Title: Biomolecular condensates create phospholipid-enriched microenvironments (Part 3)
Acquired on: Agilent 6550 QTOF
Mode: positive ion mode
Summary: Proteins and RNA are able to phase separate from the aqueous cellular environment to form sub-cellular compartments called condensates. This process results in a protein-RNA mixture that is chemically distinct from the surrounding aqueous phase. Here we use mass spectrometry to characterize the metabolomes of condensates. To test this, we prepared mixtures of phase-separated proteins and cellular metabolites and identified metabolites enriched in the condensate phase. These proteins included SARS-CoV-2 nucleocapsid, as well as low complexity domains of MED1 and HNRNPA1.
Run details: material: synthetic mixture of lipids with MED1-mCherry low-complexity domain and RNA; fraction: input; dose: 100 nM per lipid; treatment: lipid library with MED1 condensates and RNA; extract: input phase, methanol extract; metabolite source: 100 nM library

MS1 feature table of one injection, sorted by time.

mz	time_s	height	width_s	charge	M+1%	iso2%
255.152	1658	2.2e4	15	-	-	-
205.080	1658	2.1e4	15	-	-	-
187.090	1658	2.1e4	15	-	-	-
213.179	1658	1.9e4	15	-	-	-
344.109	1658	1.9e4	15	-	-	-
132.060	1658	1.9e4	15	-	-	-
153.085	1658	1.9e4	15	-	-	-
193.116	1658	1.7e4	15	-	-	-
127.070	1658	1.7e4	15	-	-	-
155.101	1658	1.7e4	15	-	-	-
261.236	1658	1.6e4	15	-	-	-
185.147	1658	1.4e4	15	-	-	-
287.230	1658	1.4e4	15	-	-	-
253.171	1658	1.3e4	15	-	-	-
173.082	1658	1.3e4	15	-	-	-
265.208	1658	1.3e4	15	-	-	-
201.106	1658	1.2e4	15	-	-	-
121.045	1658	1.2e4	15	-	-	-
211.163	1658	1.1e4	15	-	-	-
281.242	1658	1.0e4	12	-	-	-
275.249	1658	1.0e4	10	-	-	-
229.082	1658	9.9e3	10	-	-	-
107.043	1659	3.0e4	15	-	-	-
227.195	1659	2.6e4	15	-	-	-
163.069	1659	2.2e4	15	-	-	-
341.192	1659	2.0e4	15	-	-	-
310.119	1659	1.9e4	15	-	-	-
171.096	1659	1.8e4	15	-	-	-
258.170	1659	1.3e4	15	-	-	-
143.075	1659	1.1e4	15	-	-	-
199.097	1661	9.4e3	30	-	-	-
191.143	1661	9.2e3	12	-	-	-
346.004	1662	3.6e4	15	-	-	-
331.049	1662	2.0e4	15	-	-	-
199.163	1662	1.9e4	15	-	-	-
211.092	1662	1.7e4	15	-	-	-
275.230	1662	1.3e4	15	-	-	-
267.225	1662	1.0e4	15	-	-	-
239.199	1663	1.4e4	87	-	-	-
223.097	1663	9.1e3	11	-	-	-
239.128	1666	2.3e4	8	-	-	-
205.160	1666	2.3e4	87	-	-	-
133.051	1667	1.0e4	12	-	-	-
339.222	1667	9.3e3	7	-	-	-
213.113	1668	1.9e4	87	-	-	-
175.112	1668	1.7e4	87	-	-	-
109.065	1668	1.1e4	75	-	-	-
261.109	1669	3.2e4	87	-	-	-
224.129	1669	3.2e4	87	-	-	-
219.105	1669	1.9e4	60	-	-	-
233.191	1671	1.5e4	87	-	-	-
253.216	1671	1.3e4	87	-	-	-
122.097	1671	1.1e4	8	-	-	-
190.107	1671	9.9e3	12	-	-	-
269.134	1673	5.0e4	10	-	-	-
238.138	1673	4.9e4	10	-	-	-
224.123	1673	2.9e4	10	-	-	-
205.081	1673	2.1e4	10	-	-	-
95.080	1673	1.9e4	10	-	-	-
282.239	1673	1.4e4	10	-	-	-
233.185	1673	1.3e4	10	-	-	-
201.082	1673	1.1e4	10	-	-	-
275.231	1673	1.1e4	10	-	-	-
121.045	1673	1.1e4	10	-	-	-
249.140	1673	1.0e4	10	-	-	-
115.034	1675	4.5e4	10	-	-	-
269.169	1675	3.9e4	10	1	27	-
267.118	1675	3.8e4	10	-	-	-
296.211	1675	3.4e4	10	-	-	-
335.228	1675	2.6e4	10	-	-	-
137.054	1675	2.5e4	10	-	-	-
283.197	1675	2.5e4	10	-	-	-
138.086	1675	2.4e4	10	-	-	-
338.228	1675	2.3e4	10	-	-	-
239.121	1675	2.3e4	10	-	-	-
163.070	1675	2.2e4	10	-	-	-
282.274	1675	2.2e4	10	-	-	-
191.101	1675	2.2e4	10	-	-	-
347.177	1675	2.0e4	10	-	-	-
247.124	1675	1.8e4	10	-	-	-
132.060	1675	1.8e4	10	-	-	-
269.241	1675	1.6e4	10	-	-	-
193.116	1675	1.5e4	10	-	-	-
279.263	1675	1.3e4	10	-	-	-
256.185	1675	1.3e4	10	-	-	-
229.082	1675	1.1e4	10	-	-	-
217.115	1675	1.1e4	10	-	-	-
133.045	1675	1.0e4	10	-	-	-
275.159	1675	1.0e4	10	-	-	-
264.237	1675	1.0e4	8	-	-	-
449.285	1675	9.8e3	10	-	-	-
233.116	1676	1.1e4	42	-	-	-
281.250	1676	1.0e4	31	-	-	-
291.190	1677	5.0e4	10	1	28	-
255.118	1677	4.9e4	10	-	-	-
209.148	1677	4.8e4	10	-	-	-
160.055	1677	4.8e4	10	-	-	-
149.054	1677	4.3e4	10	-	-	-
351.222	1677	3.9e4	10	-	-	-
215.122	1677	3.8e4	10	-	-	-
177.082	1677	3.7e4	10	-	-	-
249.179	1677	3.5e4	10	-	-	-
316.078	1677	3.3e4	10	-	-	-
163.034	1677	3.3e4	10	-	-	-
261.103	1677	3.0e4	10	-	-	-
265.247	1677	3.0e4	10	-	-	-
219.168	1677	2.9e4	10	-	-	-
370.253	1677	2.9e4	10	-	-	-
204.109	1677	2.8e4	10	-	-	-
227.195	1677	2.4e4	10	-	-	-
306.125	1677	2.4e4	10	-	-	-
205.153	1677	2.2e4	10	-	-	-
356.238	1677	2.2e4	10	-	-	-
213.143	1677	2.1e4	10	-	-	-
241.211	1677	2.1e4	10	-	-	-
342.221	1677	2.1e4	10	-	-	-
213.179	1677	1.9e4	10	-	-	-
175.106	1677	1.8e4	10	-	-	-
255.227	1677	1.7e4	10	-	-	-
187.067	1677	1.7e4	10	-	-	-
211.092	1677	1.7e4	10	-	-	-
214.085	1677	1.6e4	10	-	-	-
195.132	1677	1.6e4	10	-	-	-
247.221	1677	1.5e4	10	-	-	-
287.231	1677	1.5e4	10	-	-	-
109.096	1677	1.4e4	10	-	-	-
247.200	1677	1.4e4	10	-	-	-
181.153	1677	1.2e4	10	-	-	-
261.216	1677	1.2e4	10	-	-	-
167.101	1677	1.2e4	10	-	-	-
179.137	1677	1.1e4	10	-	-	-
177.051	1677	1.1e4	7	-	-	-
313.141	1677	9.9e3	10	-	-	-
228.227	1677	9.7e3	7	-	-	-
122.091	1677	9.6e3	10	-	-	-
279.187	1678	3.8e4	10	-	-	-
195.096	1678	3.3e4	10	-	-	-
107.044	1678	3.2e4	10	-	-	-
189.082	1678	2.8e4	10	-	-	-
181.044	1678	2.3e4	10	-	-	-
187.091	1678	2.0e4	10	-	-	-
333.162	1678	2.0e4	10	-	-	-
153.085	1678	1.9e4	10	-	-	-
199.163	1678	1.6e4	10	-	-	-
289.243	1678	1.5e4	10	-	-	-
239.193	1678	1.4e4	10	-	-	-
143.075	1678	1.3e4	10	-	-	-
181.117	1678	1.3e4	10	-	-	-
198.151	1678	1.2e4	10	-	-	-
265.209	1678	1.2e4	10	-	-	-
283.259	1678	1.2e4	10	-	-	-
177.122	1678	1.1e4	10	-	-	-
211.163	1678	1.0e4	10	-	-	-
190.101	1678	9.9e3	10	-	-	-
267.225	1678	9.5e3	10	-	-	-
339.217	1680	9.4e3	8	-	-	-
449.291	1681	1.1e4	14	-	-	-
197.119	1681	1.1e4	22	-	-	-
270.144	1681	9.0e3	9	-	-	-
281.176	1682	1.4e4	87	-	-	-
190.107	1682	9.8e3	16	-	-	-
163.076	1683	2.4e4	87	-	-	-
185.154	1683	1.5e4	87	-	-	-
291.231	1683	1.3e4	9	-	-	-
203.141	1685	2.7e4	87	-	-	-
236.098	1685	1.8e4	87	-	-	-
266.184	1685	1.3e4	87	-	-	-
223.098	1685	1.0e4	7	-	-	-
310.126	1686	1.9e4	87	-	-	-
283.266	1686	1.2e4	33	-	-	-
173.083	1687	1.2e4	20	-	-	-
316.084	1688	3.6e4	87	-	-	-
247.094	1688	1.4e4	87	-	-	-
143.081	1688	1.2e4	87	-	-	-
269.175	1689	4.0e4	87	-	-	-
232.156	1689	1.1e4	71	-	-	-
211.206	1689	9.6e3	10	-	-	-
269.140	1691	5.3e4	87	-	-	-
137.061	1691	3.0e4	87	-	-	-
155.107	1691	1.8e4	87	-	-	-
291.230	1691	1.3e4	11	-	-	-
281.211	1691	1.0e4	23	-	-	-
339.217	1691	1.0e4	11	-	-	-
247.170	1691	9.6e3	7	-	-	-
219.104	1692	1.9e4	12	-	-	-
240.167	1692	1.3e4	87	-	-	-
386.255	1692	9.5e3	11	-	-	-
313.147	1692	8.9e3	17	-	-	-
228.233	1696	1.1e4	41	-	-	-
191.144	1696	9.6e3	8	-	-	-
174.077	1697	4.1e4	87	-	-	-
132.066	1697	2.2e4	87	-	-	-
153.092	1697	2.0e4	87	-	-	-
227.129	1697	1.5e4	84	-	-	-
167.107	1697	1.3e4	87	-	-	-
268.228	1697	1.1e4	14	-	-	-
233.155	1697	9.7e3	25	-	-	-
138.092	1699	2.6e4	87	-	-	-
223.121	1699	1.5e4	13	-	-	-
275.237	1699	1.3e4	13	-	-	-
270.176	1700	1.3e4	87	-	-	-
275.256	1700	1.1e4	13	-	-	-
267.159	1701	4.3e4	87	-	-	-
249.186	1701	4.0e4	87	-	-	-
306.131	1701	2.4e4	87	-	-	-
205.087	1701	2.3e4	87	-	-	-
239.128	1701	2.2e4	13	-	-	-
181.160	1701	1.2e4	77	-	-	-
283.260	1702	1.1e4	10	-	-	-
296.217	1704	3.3e4	37	-	-	-
213.149	1704	2.3e4	87	-	-	-
255.233	1704	2.2e4	87	-	-	-
223.126	1704	1.5e4	12	-	-	-
211.133	1704	1.3e4	87	-	-	-
211.170	1704	1.2e4	83	-	-	-
264.243	1704	1.0e4	17	-	-	-
199.170	1706	1.9e4	87	-	-	-
123.081	1706	1.5e4	87	-	-	-
102.092	1706	1.2e4	17	-	-	-
232.156	1706	1.1e4	12	-	-	-
111.081	1706	1.1e4	37	-	-	-
95.086	1707	2.1e4	87	-	-	-
198.158	1707	1.3e4	87	-	-	-
254.148	1707	1.2e4	87	-	-	-
143.107	1707	1.1e4	12	-	-	-
177.089	1708	3.8e4	87	-	-	-
323.136	1708	3.6e4	87	-	-	-
259.198	1708	1.7e4	14	-	-	-
187.073	1709	2.0e4	87	-	-	-
173.089	1709	1.3e4	87	-	-	-
251.129	1709	1.2e4	37	-	-	-
249.148	1709	9.7e3	7	-	-	-
351.223	1712	2.9e4	7	-	-	-
189.082	1712	2.7e4	7	-	-	-
227.195	1712	2.4e4	7	-	-	-
181.044	1712	2.1e4	7	-	-	-
241.211	1712	2.0e4	7	-	-	-
163.069	1712	2.0e4	7	-	-	-
153.085	1712	1.8e4	7	-	-	-
303.194	1712	1.8e4	7	-	-	-
213.107	1712	1.7e4	7	-	-	-
345.064	1712	1.6e4	7	-	-	-
253.172	1712	1.3e4	7	-	-	-
195.168	1712	1.2e4	7	-	-	-
253.209	1712	1.2e4	7	-	-	-
292.193	1712	1.1e4	7	-	-	-
314.090	1712	1.1e4	7	-	-	-
174.071	1714	4.1e4	7	-	-	-
149.054	1714	4.1e4	7	-	-	-
141.085	1714	3.8e4	7	-	-	-
369.234	1714	2.6e4	7	-	-	-
255.226	1714	2.1e4	7	-	-	-
210.187	1714	2.1e4	7	-	-	-
299.157	1714	1.9e4	7	-	-	-
247.124	1714	1.7e4	7	-	-	-
247.088	1714	1.6e4	7	-	-	-
211.092	1714	1.5e4	7	-	-	-
280.157	1714	1.4e4	7	-	-	-
256.185	1714	1.4e4	7	-	-	-
185.148	1714	1.3e4	7	-	-	-
258.170	1714	1.3e4	7	-	-	-
201.082	1714	1.3e4	7	-	-	-
201.106	1714	1.2e4	7	-	-	-
177.121	1714	1.1e4	7	-	-	-
245.183	1714	1.1e4	7	-	-	-
275.251	1714	1.0e4	7	-	-	-
275.159	1714	1.0e4	7	-	-	-
346.004	1714	3.7e4	7	-	-	-
163.033	1714	3.2e4	7	-	-	-
138.086	1714	2.4e4	7	-	-	-
338.228	1714	2.2e4	7	-	-	-
322.232	1714	2.1e4	7	-	-	-
356.238	1714	2.1e4	7	-	-	-
283.197	1714	2.0e4	7	-	-	-
191.100	1714	2.0e4	7	-	-	-
335.228	1714	1.9e4	7	-	-	-
219.097	1714	1.8e4	6	-	-	-
214.084	1714	1.8e4	7	-	-	-
333.162	1714	1.7e4	7	-	-	-
109.096	1714	1.7e4	7	-	-	-
175.105	1714	1.6e4	7	-	-	-
282.238	1714	1.4e4	7	-	-	-
173.083	1714	1.2e4	7	-	-	-
240.161	1714	1.2e4	7	-	-	-
179.101	1714	1.2e4	7	-	-	-
181.153	1714	1.1e4	7	-	-	-
179.137	1714	1.1e4	7	-	-	-
229.174	1714	1.1e4	7	-	-	-
270.169	1714	1.1e4	7	-	-	-
232.149	1714	1.1e4	7	-	-	-
163.105	1714	1.1e4	7	-	-	-
268.222	1714	9.5e3	6	-	-	-
238.137	1716	5.2e4	7	-	-	-
209.148	1716	4.9e4	7	-	-	-
177.082	1716	3.7e4	7	-	-	-
296.210	1716	3.1e4	7	-	-	-
203.134	1716	2.3e4	7	-	-	-
220.136	1716	2.2e4	7	-	-	-
342.221	1716	2.1e4	7	-	-	-
341.192	1716	1.9e4	7	-	-	-
195.132	1716	1.7e4	7	-	-	-
127.070	1716	1.7e4	7	-	-	-
261.236	1716	1.6e4	7	-	-	-
193.116	1716	1.5e4	7	-	-	-
287.231	1716	1.4e4	7	-	-	-
270.200	1716	1.4e4	7	-	-	-
358.218	1716	1.2e4	7	-	-	-
261.215	1716	1.2e4	7	-	-	-
217.116	1716	1.1e4	7	-	-	-
211.126	1716	1.1e4	7	-	-	-
102.086	1716	9.9e3	7	-	-	-
175.112	1719	1.5e4	14	-	-	-
251.129	1719	1.1e4	18	-	-	-
223.099	1719	1.1e4	7	-	-	-
254.148	1719	1.1e4	7	-	-	-
177.128	1720	1.2e4	8	-	-	-
275.237	1722	1.2e4	12	-	-	-
264.244	1723	9.9e3	11	-	-	-
177.057	1723	9.7e3	12	-	-	-
159.103	1723	9.4e3	12	-	-	-
228.233	1724	1.0e4	14	-	-	-
229.173	1726	1.1e4	11	-	-	-
267.231	1727	1.1e4	13	-	-	-
211.170	1727	1.1e4	14	-	-	-
268.228	1727	9.9e3	7	-	-	-
245.183	1729	1.1e4	11	-	-	-
122.091	1729	1.0e4	10	-	-	-
